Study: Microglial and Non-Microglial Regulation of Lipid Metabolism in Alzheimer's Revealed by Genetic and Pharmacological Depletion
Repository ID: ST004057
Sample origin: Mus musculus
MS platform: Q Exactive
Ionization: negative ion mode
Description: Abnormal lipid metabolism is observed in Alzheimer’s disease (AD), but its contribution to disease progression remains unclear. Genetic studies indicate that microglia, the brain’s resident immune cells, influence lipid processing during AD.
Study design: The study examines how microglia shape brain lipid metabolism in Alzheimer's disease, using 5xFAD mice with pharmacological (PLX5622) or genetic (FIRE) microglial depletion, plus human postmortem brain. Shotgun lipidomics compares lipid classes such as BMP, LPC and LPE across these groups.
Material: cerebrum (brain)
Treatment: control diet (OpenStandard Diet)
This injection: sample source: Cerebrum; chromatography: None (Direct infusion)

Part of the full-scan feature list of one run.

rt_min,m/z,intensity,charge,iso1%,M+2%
3.48,611.283,1.0e4,-,-,-
3.48,886.920,9.4e3,-,-,-
3.49,758.531,1.2e4,-,-,-
3.49,750.933,1.2e4,-,-,-
3.49,879.498,1.1e4,-,-,-
3.49,760.985,1.1e4,-,-,-
3.49,729.560,1.0e4,-,-,-
3.49,721.500,9.5e3,-,-,-
3.49,800.929,9.1e3,-,-,-
3.49,943.800,8.6e3,-,-,-
3.49,814.555,8.6e3,-,-,-
3.49,559.377,7.4e3,-,-,-
3.50,724.430,3.8e4,-,-,-
3.50,658.948,1.5e4,-,-,-
3.50,959.922,1.4e4,-,-,-
3.50,634.946,1.3e4,-,-,-
3.50,577.453,1.2e4,-,-,-
3.50,796.511,1.1e4,-,-,-
3.50,691.454,1.1e4,-,-,-
3.50,892.423,1.1e4,-,-,-
3.50,796.985,1.1e4,-,-,-
3.50,797.530,1.1e4,-,-,-
3.50,573.310,1.1e4,-,-,-
3.50,724.985,1.1e4,-,-,-
3.50,650.941,9.9e3,-,-,-
3.50,772.484,8.2e3,2,118,-
3.51,796.558,1.5e4,-,-,-
3.51,761.992,1.4e4,-,-,-
3.51,874.928,1.3e4,-,-,-
3.51,595.913,9.4e3,-,-,-
3.52,700.937,1.1e4,-,-,-
3.52,984.823,9.6e3,-,-,-
3.52,825.576,6.4e3,-,-,-
3.53,660.551,1.1e4,-,-,-
3.53,942.419,9.6e3,-,-,-
3.54,791.937,1.5e4,-,-,-
3.55,820.947,1.6e4,-,-,-
3.55,847.641,9.6e3,-,-,-
3.55,907.924,7.8e3,-,-,-
3.55,674.944,6.7e3,-,-,-
3.56,662.430,9.8e3,-,-,-
3.56,846.526,8.3e3,-,-,-
3.56,558.331,7.3e3,-,-,-
3.57,846.556,1.3e4,-,-,-
3.57,797.563,1.2e4,-,-,-
3.57,728.008,1.0e4,-,-,-
3.57,579.258,1.0e4,-,-,-
3.57,773.552,1.0e4,-,-,-
3.57,902.951,9.2e3,-,-,-
3.57,573.106,7.4e3,-,-,-
3.58,852.572,8.7e3,-,-,-
3.58,743.539,9.6e3,-,-,-
3.58,884.943,9.0e3,-,-,-
3.58,984.822,8.7e3,-,-,-
3.58,861.941,8.6e3,-,-,-
3.58,860.432,8.0e3,-,-,-
3.58,551.245,7.9e3,-,-,-
3.58,750.934,7.8e3,-,-,-
3.59,819.530,9.2e3,-,-,-
3.60,886.920,1.1e4,-,-,-
3.60,685.500,8.1e3,-,-,-
3.60,566.951,7.7e3,-,-,-
3.60,810.435,7.6e3,-,-,-
3.60,654.961,6.8e3,-,-,-
3.61,611.283,1.0e4,-,-,-
3.61,559.377,7.0e3,-,-,-
3.62,865.562,9.5e3,-,-,-
3.62,651.385,8.9e3,-,-,-
3.62,727.000,7.9e3,-,-,-
3.62,719.146,7.7e3,-,-,-
3.63,992.415,1.3e4,-,-,-
3.63,748.985,1.2e4,-,-,-
3.63,812.541,1.1e4,-,-,-
3.63,893.426,1.1e4,-,-,-
3.63,740.382,1.1e4,-,-,-
3.63,728.008,9.0e3,-,-,-
3.63,888.933,8.6e3,-,-,-
3.63,796.985,7.7e3,-,-,-
3.63,603.321,7.4e3,-,-,-
3.64,825.575,9.5e3,-,-,-
3.64,797.529,8.9e3,-,-,-
3.64,800.497,8.9e3,-,-,-
3.64,984.936,8.7e3,-,-,-
3.64,643.552,8.7e3,-,-,-
3.65,844.944,8.2e3,-,-,-
3.65,701.529,7.3e3,-,-,-
3.65,822.524,6.9e3,-,-,-
3.65,818.485,8.7e3,-,-,-
3.66,666.342,9.4e3,-,-,-
3.66,907.924,9.1e3,-,-,-
3.66,595.913,8.4e3,-,-,-
3.66,807.547,6.3e3,-,-,-
3.67,767.935,1.0e4,-,-,-
3.67,661.544,8.6e3,-,-,-
3.68,975.830,9.4e3,-,-,-
3.68,846.636,7.7e3,-,-,-
3.68,780.948,7.4e3,-,-,-
3.69,780.528,1.2e4,-,-,-
3.69,747.476,1.1e4,2,65,-
3.69,593.284,1.1e4,-,-,-
3.69,782.486,1.0e4,-,-,-
3.70,563.333,6.7e3,-,-,-
3.71,651.385,7.1e3,-,-,-
3.72,748.484,1.0e4,-,-,-
3.72,984.936,8.6e3,-,-,-
3.72,573.106,8.1e3,-,-,-
3.72,619.398,7.3e3,-,-,-
3.72,827.941,6.4e3,-,-,-
3.73,691.454,8.8e3,-,-,-
3.73,804.934,8.0e3,-,-,-
3.73,902.835,7.8e3,-,-,-
3.73,998.867,6.1e3,-,-,-
3.74,943.800,8.1e3,-,-,-
3.74,636.954,7.2e3,-,-,-
3.75,602.507,8.9e3,-,-,-
3.76,843.547,9.1e3,-,-,-
3.76,780.948,8.6e3,-,-,-
3.76,797.563,8.3e3,-,-,-
3.76,674.943,7.9e3,-,-,-
3.77,728.008,9.7e3,-,-,-
3.77,942.418,9.0e3,-,-,-
3.77,893.535,7.4e3,-,-,-
3.77,817.932,5.6e3,-,-,-
3.78,939.833,1.2e4,-,-,-
3.78,861.891,9.2e3,-,-,-
3.78,943.424,8.9e3,-,-,-
3.78,861.942,7.5e3,-,-,-
3.79,849.638,9.3e3,-,-,-
3.79,957.920,9.2e3,-,-,-
3.79,797.530,8.3e3,-,-,-
3.79,618.404,8.0e3,-,-,-
3.79,725.488,6.9e3,-,-,-
3.79,725.434,6.7e3,-,-,-
3.79,738.943,6.5e3,-,-,-
3.79,862.976,6.2e3,-,-,-
3.79,654.961,8.1e3,-,-,-
3.79,647.429,8.0e3,-,-,-
3.80,959.921,1.2e4,-,-,-
3.80,846.556,1.0e4,-,-,-
3.80,603.249,8.9e3,-,-,-
3.80,836.575,8.6e3,-,-,-
3.80,761.898,8.5e3,-,-,-
3.80,793.505,8.1e3,-,-,-
3.80,735.977,8.1e3,-,-,-
3.80,586.957,7.9e3,-,-,-
3.80,864.647,7.9e3,-,-,-
3.80,893.931,7.3e3,-,-,-
3.80,741.376,6.9e3,-,-,-
3.81,748.483,1.2e4,-,-,-
3.81,727.000,9.6e3,-,-,-
3.81,888.933,8.6e3,-,-,-
3.83,776.557,2.2e4,-,-,-
3.83,809.515,1.1e4,-,-,-
3.83,560.958,8.7e3,-,-,-
3.83,836.844,6.9e3,-,-,-
3.83,577.439,6.7e3,-,-,-
3.84,638.950,9.4e3,-,-,-
3.84,919.835,8.0e3,-,-,-
3.85,893.426,9.4e3,-,-,-
3.85,670.940,7.7e3,-,-,-
3.85,745.555,7.5e3,-,-,-
3.85,558.383,6.9e3,-,-,-
3.86,879.497,1.1e4,-,-,-
3.86,574.378,7.7e3,-,-,-
3.87,709.340,6.7e3,-,-,-
3.88,658.937,1.1e4,-,-,-
3.88,957.920,7.6e3,-,-,-
3.89,760.439,1.3e4,-,-,-
3.89,773.491,1.1e4,-,-,-
3.89,822.524,1.1e4,-,-,-
3.89,893.535,1.0e4,-,-,-
3.89,797.529,8.5e3,-,-,-
3.89,674.482,8.3e3,-,-,-
3.89,636.954,7.7e3,-,-,-
3.89,857.928,7.2e3,-,-,-
3.89,674.943,6.3e3,-,-,-
3.90,952.927,7.4e3,-,-,-
3.90,826.547,7.3e3,-,-,-
3.91,924.924,1.3e4,-,-,-
3.91,902.835,8.1e3,-,-,-
3.91,840.951,5.8e3,-,-,-
3.92,725.489,8.4e3,-,-,-
3.93,780.948,8.6e3,-,-,-
3.93,942.420,7.9e3,-,-,-
3.93,861.942,6.2e3,-,-,-
3.93,657.532,5.9e3,-,-,-
3.93,842.948,5.8e3,-,-,-
3.94,814.557,1.2e4,-,-,-
3.94,734.488,7.7e3,-,-,-
3.95,626.443,9.3e3,-,-,-
3.95,852.953,6.9e3,-,-,-
3.96,659.447,7.7e3,-,-,-
